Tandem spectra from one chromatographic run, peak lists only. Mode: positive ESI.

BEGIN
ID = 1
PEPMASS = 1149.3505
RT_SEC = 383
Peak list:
ion at 184.0732, 79
ion at 758.5679, 999
ion at 759.5693, 135
ion at 780.5490, 46
ion at 781.5497, 48
ion at 782.5667, 484
ion at 783.5689, 55
ion at 1149.3434, 32
END

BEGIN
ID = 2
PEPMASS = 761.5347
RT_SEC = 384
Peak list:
ion at 125.0002, 23
ion at 184.0737, 999
ion at 185.0766, 432
ion at 186.0779, 316
ion at 187.0813, 41
ion at 759.1316, 48
END

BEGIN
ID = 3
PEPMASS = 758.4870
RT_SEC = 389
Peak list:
ion at 86.0985, 43
ion at 125.0007, 92
ion at 184.0735, 999
ion at 184.8499, 29
ion at 184.9626, 70
ion at 185.0682, 22
ion at 185.1684, 28
ion at 478.3295, 23
ion at 496.3404, 73
ion at 502.3298, 28
ion at 575.5032, 29
ion at 756.1364, 197
END

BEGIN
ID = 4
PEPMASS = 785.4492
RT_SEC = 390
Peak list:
ion at 86.0985, 28
ion at 125.0012, 65
ion at 184.0740, 999
ion at 185.0770, 387
ion at 523.3607, 25
ion at 783.0682, 156
END

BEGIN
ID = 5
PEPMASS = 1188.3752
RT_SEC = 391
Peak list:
ion at 184.0733, 92
ion at 758.5704, 62
ion at 759.5726, 38
ion at 782.5672, 41
ion at 783.5774, 34
ion at 784.5857, 999
ion at 785.5881, 208
ion at 786.5906, 45
ion at 806.5651, 62
ion at 807.5673, 62
ion at 808.5825, 559
ion at 809.5895, 133
ion at 810.5911, 35
ion at 834.5984, 30
ion at 1188.3632, 64
END

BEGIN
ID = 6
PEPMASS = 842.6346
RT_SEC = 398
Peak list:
ion at 184.0740, 110
ion at 784.5842, 999
ion at 842.6377, 143
END

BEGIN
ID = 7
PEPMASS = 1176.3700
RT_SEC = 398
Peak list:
ion at 184.0735, 74
ion at 758.5667, 67
ion at 759.5703, 43
ion at 766.5735, 138
ion at 767.5773, 129
ion at 768.5780, 32
ion at 772.5787, 35
ion at 773.5807, 22
ion at 782.5693, 23
ion at 784.5828, 999
ion at 785.5873, 207
ion at 786.5909, 37
ion at 796.5837, 25
ion at 808.5802, 68
ion at 809.5834, 45
ion at 810.5949, 60
END

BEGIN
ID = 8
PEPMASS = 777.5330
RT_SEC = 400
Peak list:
ion at 184.0732, 999
ion at 185.0782, 106
ion at 186.0797, 136
ion at 385.2785, 77
ion at 386.2751, 102
ion at 387.2790, 227
ion at 391.2814, 79
ion at 392.2689, 84
ion at 478.3244, 70
ion at 636.5316, 191
ion at 718.5745, 68
ion at 719.5735, 622
ion at 731.6135, 99
ion at 732.6107, 106
ion at 734.5675, 171
ion at 735.5620, 190
ion at 736.5817, 76
ion at 742.5711, 163
ion at 743.5617, 126
ion at 757.5472, 86
ion at 758.5570, 88
ion at 759.5677, 70
ion at 766.5716, 507
ion at 768.5963, 88
ion at 769.5984, 75
ion at 770.5969, 77
ion at 772.5692, 332
ion at 773.5790, 86
END

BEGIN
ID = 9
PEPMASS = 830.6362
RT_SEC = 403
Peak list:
ion at 184.0739, 130
ion at 647.5001, 34
ion at 771.4830, 39
ion at 772.5824, 999
ion at 830.6387, 218
END

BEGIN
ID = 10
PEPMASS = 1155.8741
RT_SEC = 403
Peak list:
ion at 184.0739, 320
ion at 731.5982, 95
ion at 733.6087, 98
ion at 734.5746, 559
ion at 735.5727, 229
ion at 742.5731, 462
ion at 743.5928, 142
ion at 744.5908, 248
ion at 757.6262, 224
ion at 758.5703, 422
ion at 760.5908, 999
ion at 761.5896, 343
ion at 766.5786, 203
ion at 768.5906, 789
ion at 769.5962, 321
ion at 772.5859, 195
ion at 773.5894, 203
ion at 782.5756, 226
ion at 783.5809, 119
ion at 784.5872, 836
ion at 785.5931, 390
ion at 790.5697, 93
ion at 792.5829, 134
ion at 793.5956, 115
ion at 808.5792, 102
ion at 810.6023, 147
ion at 811.6033, 93
ion at 1155.8632, 515
END

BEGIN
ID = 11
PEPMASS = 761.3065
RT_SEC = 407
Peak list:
ion at 86.0984, 38
ion at 125.0006, 83
ion at 184.0734, 999
ion at 184.9622, 31
ion at 185.0763, 294
ion at 496.3383, 25
ion at 497.3432, 25
ion at 759.1422, 113
END

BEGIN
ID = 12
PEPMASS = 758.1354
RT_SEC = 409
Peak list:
ion at 184.0736, 999
ion at 185.0749, 33
END

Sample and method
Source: Homo sapiens
Study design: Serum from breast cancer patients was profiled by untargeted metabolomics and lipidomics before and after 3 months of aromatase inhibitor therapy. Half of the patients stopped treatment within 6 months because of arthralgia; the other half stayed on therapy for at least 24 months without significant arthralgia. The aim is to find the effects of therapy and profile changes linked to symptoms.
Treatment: before aromatase inhibitor therapy
Method: positive mode
Material: serum
Clinical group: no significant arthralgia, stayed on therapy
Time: baseline
Dataset: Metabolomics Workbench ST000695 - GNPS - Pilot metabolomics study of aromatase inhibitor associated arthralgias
